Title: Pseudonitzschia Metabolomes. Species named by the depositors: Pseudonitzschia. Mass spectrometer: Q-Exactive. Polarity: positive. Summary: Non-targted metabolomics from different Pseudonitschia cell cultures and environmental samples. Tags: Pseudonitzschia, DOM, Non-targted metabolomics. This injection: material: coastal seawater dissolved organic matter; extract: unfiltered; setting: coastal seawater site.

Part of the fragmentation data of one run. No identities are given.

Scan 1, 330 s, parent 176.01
strong (>30%): 106.9920 125.0026
medium (5-30%): 78.9972 97.0077 148.0186 158.0031 176.0135
weak (<5%): 166.0292

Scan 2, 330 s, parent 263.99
strong (>30%): 222.9615
medium (5-30%): 173.0060 178.9714 240.9719 241.0768 241.1047
weak (<5%): 235.9931

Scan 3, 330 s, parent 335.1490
strong (>30%): 317.1389 335.1479
medium (5-30%): 95.0493 105.0701 107.0858 109.0652 119.0859 157.1017 159.1172 161.0966 171.1168 201.1275 207.0909 229.1228 243.1377 257.1262 271.1339 289.1437 299.1279 299.1641 317.1764 318.1354

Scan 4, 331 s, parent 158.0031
strong (>30%): 97.0076 106.9919 125.0024
medium (5-30%): 78.9972

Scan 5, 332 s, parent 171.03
strong (>30%): 97.0077 120.0237 130.0081 148.0187
medium (5-30%): 78.9973
weak (<5%): 89.0711

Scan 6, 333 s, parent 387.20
strong (>30%): 81.0702 83.0493 86.0968 91.0545 93.0700 95.0495 95.0859 105.0702 107.0857 109.0652 119.0857 121.0648 123.0806 131.0861 135.0810 145.1013 147.0809 161.0965 171.1172 175.0756 323.1680 369.1715

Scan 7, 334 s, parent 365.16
strong (>30%): 301.1437 347.1500 347.2312 365.1592
medium (5-30%): 95.0492 109.0651 145.1014 157.1015 171.1169 173.0971 199.1118 213.1276 241.1226 255.1383 273.1489 283.1331 287.1280 319.1553 329.1394 329.1758 347.1109 347.1870

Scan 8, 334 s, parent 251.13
strong (>30%): 178.9715 222.9615
medium (5-30%): 240.9720 251.1277
weak (<5%): 194.9665

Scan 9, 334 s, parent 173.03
strong (>30%): 122.0194 150.0144
medium (5-30%): 99.0034 132.0037

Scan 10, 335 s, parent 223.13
strong (>30%): 178.9714
medium (5-30%): 163.1120 166.9715 194.9663 205.1225 223.1333
weak (<5%): 196.9819

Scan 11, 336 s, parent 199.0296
strong (>30%): 106.9920 125.0025 158.0030
medium (5-30%): 97.0077 176.0135
weak (<5%): 78.9972

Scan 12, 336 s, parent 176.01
strong (>30%): 106.9920 125.0026
medium (5-30%): 78.9973 97.0077 148.0186 158.0031 166.0292 176.0136

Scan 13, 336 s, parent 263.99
strong (>30%): 222.9616
medium (5-30%): 173.0060 178.9715 240.9720 241.1048

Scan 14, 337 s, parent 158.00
strong (>30%): 97.0076 106.9919 125.0025
medium (5-30%): 78.9972

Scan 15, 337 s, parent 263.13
strong (>30%): 93.0701 105.0702 109.0650 119.0855 143.0860 145.1019 147.0810 157.1014 159.1180 161.0964 175.1116 189.0905 189.1277 199.1116 203.1061 205.0842 207.0652 217.1224 240.0444 245.0974 245.1194 245.1512

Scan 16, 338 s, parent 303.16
strong (>30%): 247.0967 285.1486 303.1588
medium (5-30%): 81.0703 83.0494 85.0651 107.0859 125.0599 133.1014 144.0769 151.0393 161.0966 187.0758 205.0861 217.0862 219.1020 243.1367 257.0968 257.1520 280.0864 285.0912
weak (<5%): 182.9901

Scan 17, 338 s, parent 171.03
strong (>30%): 97.0077 120.0237 130.0081 148.0186
medium (5-30%): 78.9973

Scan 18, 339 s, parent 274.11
strong (>30%): 166.9954 182.9903 251.0892
medium (5-30%): 168.9747 173.0060
weak (<5%): 154.9957 189.0868

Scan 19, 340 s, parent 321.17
strong (>30%): 159.0809 219.1017 285.1485 303.1593 321.1696
medium (5-30%): 105.0699 135.0809 145.1015 159.1172 171.1167 173.0966 175.1122 187.1118 215.1073 217.1227 229.1229 243.1378 257.1533 265.1070 275.1288 275.1644 303.1228

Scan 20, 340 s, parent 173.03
strong (>30%): 122.0194 150.0144
medium (5-30%): 99.0034 132.0037

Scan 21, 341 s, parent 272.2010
strong (>30%): 187.0913
medium (5-30%): 153.0913 205.1020 228.1180 231.0811 272.2009
weak (<5%): 210.1073 249.0913 254.0969

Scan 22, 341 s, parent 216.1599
strong (>30%): 170.1543 198.1492
medium (5-30%): 88.1123

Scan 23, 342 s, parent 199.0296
strong (>30%): 106.9919 125.0025 158.0029
medium (5-30%): 97.0076 176.0134
weak (<5%): 78.9972

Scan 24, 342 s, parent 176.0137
strong (>30%): 106.9920 125.0026
medium (5-30%): 97.0077 148.0186 158.0031 166.0292 176.0135
weak (<5%): 78.9972

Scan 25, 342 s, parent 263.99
strong (>30%): 222.9615
medium (5-30%): 173.0060 178.9715 240.9719 241.1049
weak (<5%): 235.9931

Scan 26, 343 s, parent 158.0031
strong (>30%): 97.0076 106.9919 125.0025
medium (5-30%): 78.9972

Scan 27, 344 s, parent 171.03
strong (>30%): 97.0077 120.0237 130.0080 148.0186
medium (5-30%): 78.9973 111.0441

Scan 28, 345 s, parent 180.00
strong (>30%): 156.9871 174.9850
medium (5-30%): 174.9981
weak (<5%): 116.0021

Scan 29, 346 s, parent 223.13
strong (>30%): 178.9714
medium (5-30%): 166.9714 194.9663 223.1331
weak (<5%): 196.9820

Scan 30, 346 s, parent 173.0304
strong (>30%): 122.0193 150.0143
medium (5-30%): 99.0033 132.0036

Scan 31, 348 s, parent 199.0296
strong (>30%): 106.9919 125.0025 158.0029
medium (5-30%): 97.0076 176.0134
weak (<5%): 78.9972

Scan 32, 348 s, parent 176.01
strong (>30%): 106.9920 125.0026
medium (5-30%): 97.0077 148.0186 158.0031 166.0292 176.0136
weak (<5%): 78.9972

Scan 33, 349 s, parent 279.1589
strong (>30%): 137.0599 279.1593
medium (5-30%): 99.0441 109.0650 159.1173 161.0959 163.0755 175.1120 177.0913 182.9902 193.1226 195.1018 201.1279 205.0860 219.1383 221.1177 223.0968 233.1537 243.1381 251.1647 261.1122 261.1491

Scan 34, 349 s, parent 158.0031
strong (>30%): 97.0076 106.9919 125.0024
medium (5-30%): 78.9972

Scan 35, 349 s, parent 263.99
strong (>30%): 222.9615
medium (5-30%): 173.0060 178.9714 240.9719 241.1050
weak (<5%): 235.9930

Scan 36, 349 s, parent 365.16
strong (>30%): 301.1437 319.1541 347.1498 365.1579
medium (5-30%): 95.0492 107.0856 109.0649 119.0860 145.1012 157.1017 159.1167 161.0966 171.1171 173.0965 183.1178 187.1114 255.1380 273.1497 283.1337 329.1385 329.1756 347.1866

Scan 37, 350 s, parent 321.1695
strong (>30%): 303.1591 321.1697
medium (5-30%): 105.0702 119.0861 123.0805 145.1015 151.0757 157.1015 159.0809 159.1168 171.1173 173.0961 187.1122 207.1380 215.1072 229.1223 243.1384 257.1540 261.1074 275.1630 285.1488 303.1237

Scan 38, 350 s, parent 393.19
strong (>30%): 159.1171 329.1387 329.1755 375.1395 375.1837 393.1909
medium (5-30%): 95.0493 107.0857 119.0856 121.0650 131.0858 145.1015 157.1016 171.1167 173.0964 185.1332 283.1333 301.1434 311.1653 347.1496 357.1339 357.1720

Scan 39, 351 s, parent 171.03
strong (>30%): 97.0077 120.0237 130.0081 148.0186
medium (5-30%): 78.9973

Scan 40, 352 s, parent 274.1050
strong (>30%): 166.9955 182.9904 193.0736 251.0896
medium (5-30%): 112.0759 168.9747 168.9912 173.0060 178.0504 274.1041
weak (<5%): 154.9953

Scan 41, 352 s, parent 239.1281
strong (>30%): 83.0494 97.0650 113.0599 137.0964 139.0756 155.0706 161.0965 179.1070 197.1176 239.1282
medium (5-30%): 85.0286 93.0701 95.0857 107.0857 109.1014 119.0858 121.0650 125.0963 133.1014 181.0863 189.0916 221.1178

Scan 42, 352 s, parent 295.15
strong (>30%): 295.1515
medium (5-30%): 83.0492 93.0701 95.0492 105.0700 107.0857 109.0652 119.0858 133.1012 145.1014 147.0806 149.0962 161.0966 181.0864 189.1278 203.1067 217.1227 231.1389 245.1174 259.1342 263.1280 277.1440

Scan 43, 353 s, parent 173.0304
strong (>30%): 122.0193 150.0143
medium (5-30%): 99.0034 132.0037

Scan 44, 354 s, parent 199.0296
strong (>30%): 106.9919 125.0025 158.0029
medium (5-30%): 97.0076 176.0134
weak (<5%): 78.9972

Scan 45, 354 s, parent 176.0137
strong (>30%): 106.9920 125.0026
medium (5-30%): 97.0077 148.0186 158.0031 166.0292 176.0136
weak (<5%): 78.9972

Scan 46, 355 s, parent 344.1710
strong (>30%): 207.1021 225.1127
medium (5-30%): 81.0700 97.1013 107.0857 123.0807 125.0963 129.0184 165.0914 189.0912 231.1024 249.1127 267.1228
weak (<5%): 95.0857 147.0807 161.0967

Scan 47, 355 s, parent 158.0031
strong (>30%): 97.0076 106.9919 125.0024
medium (5-30%): 78.9972

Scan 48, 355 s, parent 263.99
strong (>30%): 222.9615
medium (5-30%): 173.0061 178.9715 240.9719 241.1050

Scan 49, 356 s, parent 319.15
strong (>30%): 273.1491 301.1446 319.1539
medium (5-30%): 105.0699 107.0857 109.0648 119.0861 133.1013 145.1013 167.0709 171.1169 173.0961 213.1282 217.0865 227.1432 231.1380 235.0361 241.1207 255.1373 259.1335 277.1440 301.1799

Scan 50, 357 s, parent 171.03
strong (>30%): 97.0077 120.0237 130.0081 148.0187
medium (5-30%): 78.9973

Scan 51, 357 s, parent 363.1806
strong (>30%): 299.1640 345.1709 363.1803
medium (5-30%): 95.0494 105.0703 107.0857 119.0860 145.1017 157.1011 161.0963 173.0967 199.1130 215.1071 225.1280 229.1221 271.1339 281.1529 285.1469 317.1380 317.1761 327.1592 345.1331

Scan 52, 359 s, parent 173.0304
strong (>30%): 122.0194 150.0144
medium (5-30%): 99.0034 132.0037

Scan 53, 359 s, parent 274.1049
strong (>30%): 166.9955 182.9904 251.0893
medium (5-30%): 168.9748 173.0061 274.1041

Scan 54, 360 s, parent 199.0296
strong (>30%): 106.9920 125.0025 158.0030
medium (5-30%): 97.0076 176.0135
weak (<5%): 78.9972

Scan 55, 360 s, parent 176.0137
strong (>30%): 106.9920 125.0026
medium (5-30%): 97.0077 148.0187 158.0031 166.0293 176.0136
weak (<5%): 78.9973

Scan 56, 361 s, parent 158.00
strong (>30%): 97.0076 106.9919 125.0025
medium (5-30%): 78.9972

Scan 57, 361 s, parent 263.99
strong (>30%): 222.9616
medium (5-30%): 173.0061 178.9715 240.9720 241.1051

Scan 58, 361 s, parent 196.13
strong (>30%): 178.1229 196.1336
medium (5-30%): 113.9639 150.0914 166.9716 167.9747

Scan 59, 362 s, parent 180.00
strong (>30%): 156.9872 174.9854
medium (5-30%): 162.0552 174.9984
weak (<5%): 97.9915 116.0022 135.0810

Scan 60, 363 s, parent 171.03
strong (>30%): 97.0078 120.0238 130.0081 148.0187
medium (5-30%): 78.9973

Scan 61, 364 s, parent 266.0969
strong (>30%): 243.0811
medium (5-30%): 139.0184 175.0018 196.9620 214.9728 225.0707 242.9678
weak (<5%): 121.0079 224.9570

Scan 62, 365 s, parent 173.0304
strong (>30%): 122.0194 150.0144
medium (5-30%): 99.0034 132.0037

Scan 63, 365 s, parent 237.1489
strong (>30%): 159.1172 237.1490
medium (5-30%): 109.0650 121.0650 131.0857 135.0806 137.0599 163.0757 177.1277 181.0862 219.1384
weak (<5%): 93.0700 99.0442 107.0857 119.0857 133.1013 139.0756 151.0756 161.0965 173.1329 194.9664 195.9698
